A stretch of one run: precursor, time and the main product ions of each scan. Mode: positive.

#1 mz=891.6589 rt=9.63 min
{"peakList": [[281.2356,1],[331.2554,1],[332.2538,1],[355.0663,1],[887.6800,2],[888.4866,2],[888.6851,1],[889.4971,1],[889.6882,1],[891.6580,100]]}

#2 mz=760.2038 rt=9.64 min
{"peakList": [[223.0478,56],[224.0516,9],[225.0286,23],[281.0385,23],[284.9964,22],[297.0704,11],[299.0515,55],[300.0490,19],[301.0453,16],[355.0616,100],[356.0620,33],[357.0577,17],[359.0188,18],[371.0927,29],[372.0927,19],[429.0831,16],[757.5665,14],[758.5596,14]]}

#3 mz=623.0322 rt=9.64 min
{"peakList": [[290.9149,6],[331.9453,12],[351.9508,8],[393.9641,15],[413.9729,12],[415.9666,12],[455.9824,16],[457.9777,7],[475.9890,22],[477.9829,35],[540.0044,90],[541.0100,12],[558.0134,27],[559.0173,5],[619.4944,11],[620.4918,10],[621.5008,6],[623.0323,100]]}

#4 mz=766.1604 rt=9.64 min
{"peakList": [[223.0483,11],[255.2235,7],[299.0498,14],[300.0519,9],[355.0634,10],[356.0638,9],[357.0582,6],[358.0664,11],[373.0885,6],[705.1873,6],[762.4571,7],[762.5848,12],[763.5770,12],[763.6339,8],[764.5202,25],[764.5893,8],[764.6373,7],[766.1606,100]]}

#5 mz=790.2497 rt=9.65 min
{"peakList": [[73.0157,14],[223.0474,20],[225.0269,11],[237.0642,84],[238.0644,19],[281.0384,17],[284.9976,21],[299.0509,43],[341.0083,13],[355.0618,100],[356.0618,41],[357.0597,20],[359.0199,42],[360.0187,17],[371.0927,30],[415.0315,10],[429.0818,27],[430.0836,12]]}

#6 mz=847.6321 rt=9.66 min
{"peakList": [[80.9176,1],[138.8830,1],[142.9132,1],[164.9003,5],[281.2352,1],[299.0506,1],[333.2573,1],[355.0628,2],[359.0190,1],[371.0968,1],[525.3504,1],[561.3228,1],[597.3006,1],[601.3149,1],[637.2865,1],[844.6487,1],[845.5923,1],[847.6319,100]]}

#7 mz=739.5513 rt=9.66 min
{"peakList": [[147.0438,1],[149.0234,1],[167.0394,1],[219.1587,11],[220.1608,1],[281.0371,1],[299.0520,3],[300.0532,1],[341.0115,1],[359.0196,2],[671.3956,1],[707.2868,1],[736.4924,1],[736.5794,2],[737.0200,1],[737.5004,1],[737.5981,2],[739.5513,100]]}

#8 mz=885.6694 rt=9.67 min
{"peakList": [[80.9169,2],[140.8797,2],[142.9167,2],[164.8997,12],[281.2397,2],[282.2393,3],[331.2515,3],[583.2500,6],[584.2573,2],[591.2659,2],[609.2704,2],[613.4808,2],[629.2367,3],[637.2752,2],[673.2517,2],[685.2485,2],[687.2479,3],[885.6680,100]]}

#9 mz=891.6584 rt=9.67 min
{"peakList": [[164.9004,16],[221.0725,5],[281.2333,6],[356.0623,4],[591.2611,4],[609.2711,8],[610.2866,8],[677.2479,5],[828.7087,4],[835.4492,5],[887.4830,11],[887.6735,29],[888.4922,17],[888.5718,6],[888.6688,17],[889.4827,9],[889.6816,13],[891.6548,100]]}

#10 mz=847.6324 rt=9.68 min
{"peakList": [[164.8995,1],[281.2368,1],[332.2550,1],[355.0619,1],[843.6493,1],[844.6558,1],[847.6315,100]]}

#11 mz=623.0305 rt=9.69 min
{"peakList": [[289.9339,5],[331.9459,10],[351.9506,9],[393.9625,15],[413.9709,7],[415.9679,14],[455.9803,13],[475.9882,16],[477.9866,36],[478.9883,5],[540.0039,81],[541.0098,9],[558.0173,23],[559.0163,6],[619.4888,6],[620.4927,7],[621.4974,8],[623.0306,100]]}

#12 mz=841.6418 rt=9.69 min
{"peakList": [[89.0315,1],[131.0617,1],[169.1740,1],[171.0960,1],[189.1435,1],[203.1622,3],[213.2046,1],[269.2155,2],[281.2370,3],[282.2392,2],[331.2525,10],[332.2560,2],[613.4774,7],[614.4801,2],[838.6461,5],[839.4938,2],[839.6463,5],[841.6421,100]]}

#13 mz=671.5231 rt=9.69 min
{"peakList": [[669.5065,52],[671.5236,100]]}

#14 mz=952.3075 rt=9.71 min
{"peakList": [[355.0615,28],[356.0616,9],[371.0922,10],[429.0813,14],[433.0692,48],[434.0701,12],[435.0699,10],[467.0968,31],[468.0999,13],[507.0920,16],[541.1188,100],[542.1184,49],[543.1177,34],[544.1208,14],[615.1413,23],[616.1415,11],[617.1387,9],[885.4829,11]]}

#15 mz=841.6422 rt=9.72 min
{"peakList": [[223.0517,1],[281.2352,2],[331.2730,2],[599.2793,1],[613.4773,7],[614.4819,3],[615.4908,1],[651.2605,2],[653.2629,1],[687.2612,1],[721.4746,1],[837.6564,2],[838.4708,1],[838.5450,1],[838.6443,9],[839.5699,1],[839.6359,4],[841.6409,100]]}

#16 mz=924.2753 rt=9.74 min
{"peakList": [[223.0477,18],[281.0392,11],[284.9978,15],[297.0713,8],[299.0509,29],[341.0087,12],[355.0614,100],[356.0621,34],[357.0598,20],[359.0201,33],[360.0215,10],[371.0933,46],[372.0941,16],[373.0879,10],[429.0829,35],[430.0839,14],[431.0814,8],[445.1148,15]]}

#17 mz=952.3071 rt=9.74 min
{"peakList": [[299.0503,11],[355.0610,30],[356.0614,14],[359.0222,14],[371.0926,9],[429.0834,14],[430.0844,10],[433.0700,46],[434.0696,12],[467.0972,27],[468.0992,10],[507.0923,15],[541.1187,100],[542.1199,46],[543.1179,29],[544.1182,12],[615.1393,23],[616.1425,13]]}

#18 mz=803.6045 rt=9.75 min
{"peakList": [[281.2338,1],[799.6236,2],[800.6171,3],[803.6052,100]]}

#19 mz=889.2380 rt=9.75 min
{"peakList": [[149.0225,16],[167.0351,18],[221.0682,24],[225.0273,25],[239.0799,50],[281.0385,18],[284.9983,20],[299.0507,46],[341.0094,25],[355.0612,100],[356.0620,33],[357.0596,18],[359.0202,66],[360.0204,23],[361.0177,13],[429.0830,64],[430.0838,28],[431.0813,15]]}

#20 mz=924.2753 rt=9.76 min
{"peakList": [[223.0476,17],[281.0387,11],[284.9979,14],[299.0505,28],[300.0514,7],[341.0086,13],[355.0613,100],[356.0621,33],[357.0596,18],[359.0204,31],[360.0204,10],[371.0932,43],[372.0940,15],[373.0875,9],[429.0830,33],[430.0834,14],[431.0812,8],[445.1146,14]]}

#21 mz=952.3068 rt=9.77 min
{"peakList": [[239.0804,13],[299.0496,16],[355.0613,30],[356.0621,13],[359.0215,17],[371.0949,11],[429.0812,18],[430.0852,12],[433.0700,39],[434.0706,13],[467.0981,28],[468.0981,11],[507.0925,12],[541.1186,100],[542.1197,41],[543.1169,28],[615.1390,18],[616.1429,11]]}

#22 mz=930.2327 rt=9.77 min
{"peakList": [[223.0479,12],[299.0511,19],[300.0520,10],[301.0484,11],[355.0611,54],[356.0617,39],[357.0599,47],[358.0597,19],[359.0205,19],[360.0211,13],[361.0180,17],[371.0931,18],[372.0942,16],[373.0909,20],[429.0821,14],[430.0833,13],[431.0816,19],[930.2315,100]]}

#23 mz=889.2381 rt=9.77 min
{"peakList": [[149.0228,20],[167.0349,18],[221.0687,28],[225.0267,29],[239.0796,51],[281.0384,21],[284.9977,23],[299.0503,54],[341.0096,26],[355.0612,100],[356.0616,30],[357.0593,16],[359.0200,77],[360.0205,26],[361.0186,16],[429.0830,67],[430.0835,27],[431.0804,15]]}

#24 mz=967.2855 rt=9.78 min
{"peakList": [[221.0689,10],[223.0480,15],[225.0261,11],[239.0804,13],[284.9984,10],[299.0495,28],[341.0092,12],[355.0608,100],[356.0609,33],[357.0595,20],[359.0209,44],[360.0198,13],[371.0936,35],[372.0951,12],[429.0835,56],[430.0830,23],[431.0816,12],[445.1141,13]]}

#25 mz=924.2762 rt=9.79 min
{"peakList": [[223.0479,17],[281.0393,11],[284.9981,15],[299.0508,29],[300.0512,7],[341.0086,11],[355.0617,100],[356.0624,34],[357.0602,19],[359.0206,34],[360.0211,11],[371.0935,39],[372.0946,14],[373.0880,8],[429.0831,32],[430.0844,13],[431.0812,7],[445.1152,13]]}

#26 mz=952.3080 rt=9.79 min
{"peakList": [[299.0519,8],[355.0619,19],[359.0209,9],[371.0944,9],[429.0853,8],[433.0721,45],[434.0699,15],[435.0688,8],[467.0989,29],[468.1000,12],[507.0923,17],[541.1184,100],[542.1205,46],[543.1179,33],[544.1165,13],[615.1409,25],[616.1393,15],[617.1395,10]]}

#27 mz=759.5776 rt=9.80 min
{"peakList": [[281.2362,1],[756.5934,1],[759.5777,100]]}

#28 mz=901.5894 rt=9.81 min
{"peakList": [[531.2376,9],[559.2338,8],[560.2364,4],[563.2648,20],[564.2693,7],[591.2604,100],[592.2629,37],[593.2656,8],[622.2784,13],[623.2864,57],[624.2883,21],[625.2934,5],[869.5601,14],[870.5648,10],[901.5873,43]]}

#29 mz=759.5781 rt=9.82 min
{"peakList": [[281.2359,2],[755.5911,2],[756.5922,4],[757.5977,1],[759.5775,100]]}

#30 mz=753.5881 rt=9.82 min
{"peakList": [[281.2318,1],[282.2389,1],[331.2510,1],[751.6238,1],[753.5883,100]]}

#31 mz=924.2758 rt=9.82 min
{"peakList": [[223.0478,17],[281.0398,11],[284.9977,14],[299.0508,31],[341.0091,12],[355.0612,100],[356.0622,34],[357.0603,22],[359.0205,34],[360.0203,11],[371.0936,45],[372.0948,16],[373.0867,10],[429.0832,37],[430.0831,14],[445.1140,17],[537.2255,11],[645.2692,24]]}

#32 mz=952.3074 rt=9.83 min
{"peakList": [[299.0517,12],[355.0610,18],[429.0839,8],[430.0844,10],[433.0703,28],[434.0706,9],[435.0650,9],[467.0964,31],[507.0865,14],[541.1177,100],[542.1169,40],[543.1174,31],[544.1116,13],[615.1392,23],[616.1438,12],[617.1384,17],[949.7012,18],[950.7102,12]]}

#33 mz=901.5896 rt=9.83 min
{"peakList": [[531.2384,12],[559.2318,9],[563.2641,22],[564.2675,7],[591.2592,100],[592.2630,40],[593.2627,10],[622.2799,16],[623.2849,63],[624.2911,23],[625.2908,4],[869.5623,17],[870.5663,10],[901.5904,48]]}

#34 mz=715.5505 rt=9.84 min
{"peakList": [[281.2359,1],[712.5634,1],[713.5154,1],[715.5504,100]]}

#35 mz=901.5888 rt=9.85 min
{"peakList": [[531.2379,12],[532.2407,4],[559.2326,9],[563.2642,20],[564.2682,6],[591.2589,100],[592.2642,35],[593.2676,7],[622.2775,14],[623.2863,55],[624.2886,23],[625.2919,5],[869.5624,17],[870.5655,10],[901.5884,45]]}

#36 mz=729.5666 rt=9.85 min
{"peakList": [[685.4337,1],[726.5748,1],[727.5479,1],[729.5665,100]]}

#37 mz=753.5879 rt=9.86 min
{"peakList": [[135.0966,1],[142.9185,2],[281.2362,2],[331.2503,2],[394.3300,3],[749.5864,1],[750.5889,9],[751.5245,3],[751.5977,8],[753.5860,100]]}

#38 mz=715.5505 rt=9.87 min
{"peakList": [[281.2358,1],[712.5684,1],[715.5510,100]]}

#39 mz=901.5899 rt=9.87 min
{"peakList": [[531.2368,12],[559.2349,8],[563.2625,19],[564.2661,6],[591.2598,100],[592.2630,41],[593.2675,9],[622.2785,15],[623.2859,60],[624.2888,21],[625.2911,6],[869.5598,17],[870.5660,11],[901.5882,50]]}

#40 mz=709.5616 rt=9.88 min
{"peakList": [[331.2581,1],[707.1700,1],[709.5609,100]]}

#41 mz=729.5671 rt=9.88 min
{"peakList": [[281.2361,1],[335.2121,1],[725.5810,1],[726.6080,1],[727.5190,1],[727.5616,1],[729.5675,100]]}

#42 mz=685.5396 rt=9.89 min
{"peakList": [[383.2499,1],[683.5292,3],[685.5401,100]]}

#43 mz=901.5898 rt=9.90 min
{"peakList": [[531.2381,11],[532.2414,5],[559.2319,9],[563.2643,19],[564.2693,8],[591.2597,100],[592.2628,41],[593.2649,8],[622.2785,15],[623.2861,53],[624.2903,21],[625.2916,4],[869.5643,13],[870.5659,10],[899.6815,5],[901.5884,45]]}

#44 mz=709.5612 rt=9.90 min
{"peakList": [[203.1629,1],[551.3305,1],[607.3903,1],[663.4536,1],[706.5609,2],[707.1709,1],[707.4877,1],[707.5666,1],[709.5613,100]]}

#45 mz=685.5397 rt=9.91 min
{"peakList": [[683.5336,2],[685.5397,100]]}

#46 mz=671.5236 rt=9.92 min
{"peakList": [[365.2365,1],[671.5236,100]]}

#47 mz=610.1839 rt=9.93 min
{"peakList": [[73.0156,7],[149.0231,14],[167.0353,13],[221.0683,20],[239.0803,36],[240.0807,7],[266.9864,12],[281.0395,14],[284.9981,32],[285.9979,9],[299.0505,32],[300.0508,8],[355.0616,100],[356.0626,34],[357.0601,20],[400.9781,9],[415.0308,11],[418.9902,11]]}

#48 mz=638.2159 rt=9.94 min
{"peakList": [[383.2473,10],[635.5256,100],[636.5272,48]]}

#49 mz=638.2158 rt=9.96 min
{"peakList": [[635.5239,100],[636.5263,53]]}

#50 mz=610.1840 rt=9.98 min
{"peakList": [[73.0158,9],[149.0226,15],[167.0345,15],[221.0682,20],[239.0802,41],[240.0807,8],[266.9860,15],[281.0386,15],[284.9977,44],[285.9988,10],[299.0503,38],[300.0513,11],[355.0611,100],[356.0623,32],[357.0594,19],[400.9785,11],[415.0307,10],[418.9900,13]]}

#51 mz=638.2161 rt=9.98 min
{"peakList": [[635.5229,100],[636.5267,46]]}

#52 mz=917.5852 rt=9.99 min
{"peakList": [[503.2411,8],[537.2252,8],[552.2714,13],[565.2445,14],[579.2600,39],[580.2636,22],[607.2550,23],[608.2579,11],[638.2727,6],[639.2822,86],[640.2859,35],[641.2917,9],[645.2687,12],[799.5568,8],[885.5581,34],[886.5596,20],[887.5648,7],[917.5856,100]]}

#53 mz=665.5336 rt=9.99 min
{"peakList": [[149.0737,1],[223.0472,1],[239.0811,1],[283.0210,1],[331.2532,1],[381.2326,2],[382.2278,1],[383.2496,2],[384.2537,1],[573.5253,1],[594.9523,1],[662.4467,1],[662.5389,6],[662.6144,1],[663.4959,8],[665.5339,100]]}

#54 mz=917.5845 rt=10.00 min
{"peakList": [[503.2399,10],[537.2263,9],[552.2726,12],[565.2436,14],[579.2585,41],[580.2620,22],[606.2478,8],[607.2551,23],[608.2640,9],[639.2818,82],[640.2844,35],[641.2910,9],[645.2695,14],[799.5563,7],[885.5582,28],[886.5607,18],[887.5640,8],[917.5825,100]]}

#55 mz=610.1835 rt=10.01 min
{"peakList": [[73.0155,12],[147.0440,10],[149.0226,15],[167.0351,16],[221.0689,20],[239.0794,34],[266.9854,14],[281.0396,15],[284.9969,36],[285.9983,11],[299.0503,40],[300.0497,10],[355.0617,100],[356.0620,35],[357.0584,17],[400.9771,13],[418.9900,15],[419.9935,9]]}

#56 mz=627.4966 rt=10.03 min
{"peakList": [[624.0349,1],[624.5150,2],[627.4962,100]]}

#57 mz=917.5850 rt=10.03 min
{"peakList": [[503.2416,9],[521.2530,7],[552.2734,13],[565.2429,15],[579.2595,45],[580.2649,25],[606.2484,5],[607.2539,23],[608.2614,7],[639.2831,84],[640.2838,34],[641.2911,9],[645.2685,8],[799.5590,9],[885.5554,36],[886.5627,21],[887.5606,5],[917.5859,100]]}

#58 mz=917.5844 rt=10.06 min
{"peakList": [[503.2418,9],[521.2512,8],[552.2722,14],[565.2416,17],[566.2485,6],[579.2604,44],[580.2634,25],[581.2653,7],[607.2548,22],[608.2567,9],[639.2814,78],[640.2868,31],[641.2892,8],[799.5573,8],[885.5573,30],[886.5606,20],[887.5667,7],[917.5848,100]]}

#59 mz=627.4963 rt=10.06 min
{"peakList": [[223.0467,1],[281.2373,2],[299.0481,1],[355.0608,2],[356.0615,1],[388.3465,1],[624.0354,3],[624.5197,6],[624.6218,1],[625.0398,1],[625.2999,1],[625.4819,1],[625.5209,2],[627.4966,100]]}

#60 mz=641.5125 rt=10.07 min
{"peakList": [[81.0417,1],[281.2346,1],[307.2535,2],[308.2523,1],[309.2617,1],[339.2275,1],[341.2335,2],[355.2543,1],[357.2355,1],[381.2348,1],[385.2595,1],[637.8636,1],[638.4208,1],[638.4808,2],[638.5335,3],[639.4039,1],[639.4996,4],[641.5119,100]]}

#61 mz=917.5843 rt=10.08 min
{"peakList": [[503.2415,7],[521.2515,7],[552.2731,12],[565.2429,16],[579.2585,47],[580.2644,20],[606.2485,7],[607.2538,27],[608.2571,10],[639.2822,83],[640.2863,34],[641.2876,7],[799.5554,8],[800.5609,6],[885.5580,33],[886.5602,21],[887.5637,8],[917.5848,100]]}

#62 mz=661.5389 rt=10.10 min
{"peakList": [[165.0676,1],[237.0669,1],[269.2316,1],[281.2229,1],[381.2331,6],[382.2350,1],[439.1978,3],[495.2625,6],[496.2685,1],[551.3285,3],[552.3297,1],[607.3985,3],[621.4504,1],[658.5391,1],[658.6203,1],[659.5253,5],[659.5859,1],[661.5392,100]]}

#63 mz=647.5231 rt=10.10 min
{"peakList": [[327.2210,1],[341.2340,3],[342.2435,1],[365.2411,1],[366.2418,1],[644.5360,1],[645.4284,1],[647.5228,100]]}

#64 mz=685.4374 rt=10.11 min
{"peakList": [[683.5236,1],[685.4370,100]]}

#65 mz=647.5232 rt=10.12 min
{"peakList": [[269.2341,1],[365.2383,1],[647.5228,100]]}

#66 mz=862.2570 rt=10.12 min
{"peakList": [[223.0459,10],[225.0252,11],[237.0641,35],[281.0415,17],[285.0015,15],[299.0519,23],[300.0518,10],[355.0595,100],[356.0622,37],[359.0193,24],[360.0218,15],[371.0939,31],[372.0896,11],[429.0831,23],[430.0819,12],[858.6813,13],[859.6657,9],[862.2488,12]]}

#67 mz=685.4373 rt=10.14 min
{"peakList": [[685.4370,100],[685.5383,4]]}

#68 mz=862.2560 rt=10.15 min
{"peakList": [[223.0498,23],[237.0631,32],[281.0395,13],[284.9995,10],[297.0711,8],[299.0510,35],[355.0608,100],[356.0617,34],[357.0588,16],[359.0199,21],[360.0208,7],[371.0922,51],[372.0932,18],[373.0834,8],[429.0843,22],[430.0829,10],[445.1139,11],[862.2539,13]]}

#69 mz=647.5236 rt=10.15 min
{"peakList": [[264.2558,1],[266.2700,2],[269.2344,2],[303.2182,1],[327.2253,1],[341.2387,2],[365.2385,6],[366.2391,1],[579.2404,1],[632.6348,2],[644.3860,1],[644.5261,3],[645.4921,2],[645.6195,2],[645.9683,1],[647.5230,100]]}

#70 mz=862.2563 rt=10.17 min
{"peakList": [[223.0471,16],[237.0643,48],[238.0651,8],[281.0386,7],[284.9977,18],[285.9966,8],[299.0508,38],[341.0113,13],[355.0619,100],[356.0624,29],[357.0603,13],[359.0212,32],[371.0935,32],[372.0919,14],[373.0875,10],[429.0843,29],[430.0825,9],[445.1122,8]]}

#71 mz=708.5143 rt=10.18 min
{"peakList": [[439.2023,18],[495.2636,88],[496.2673,31],[551.3290,100],[552.3311,41],[607.3900,89],[608.3964,36],[609.3985,8],[637.4109,7],[642.4131,5],[663.4554,59],[664.4571,28],[665.4620,10],[705.4839,4],[705.5629,39],[705.6485,5],[706.4996,6],[706.5648,20]]}

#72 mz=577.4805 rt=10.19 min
{"peakList": [[105.0424,1],[511.0347,1],[574.5319,26],[575.3736,2],[575.4137,2],[575.5378,18],[577.4788,100]]}

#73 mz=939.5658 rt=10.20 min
{"peakList": [[514.2316,8],[515.2357,6],[558.2286,5],[570.2164,4],[629.2377,100],[630.2415,43],[631.2420,11],[661.2653,21],[662.2651,13],[939.5658,67]]}

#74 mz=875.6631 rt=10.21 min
{"peakList": [[142.9140,2],[222.8676,1],[309.2664,1],[331.2516,1],[332.2606,1],[534.2677,1],[535.2686,5],[536.2649,1],[671.3514,1],[729.2502,1],[769.2374,1],[811.4652,2],[812.4683,1],[871.6779,3],[872.6860,2],[873.8057,1],[875.6631,100]]}

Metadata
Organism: Cyanobacteria
MS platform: maXis
Sample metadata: method: C18 reversed phase, ESI, maXis Q-TOF
Project: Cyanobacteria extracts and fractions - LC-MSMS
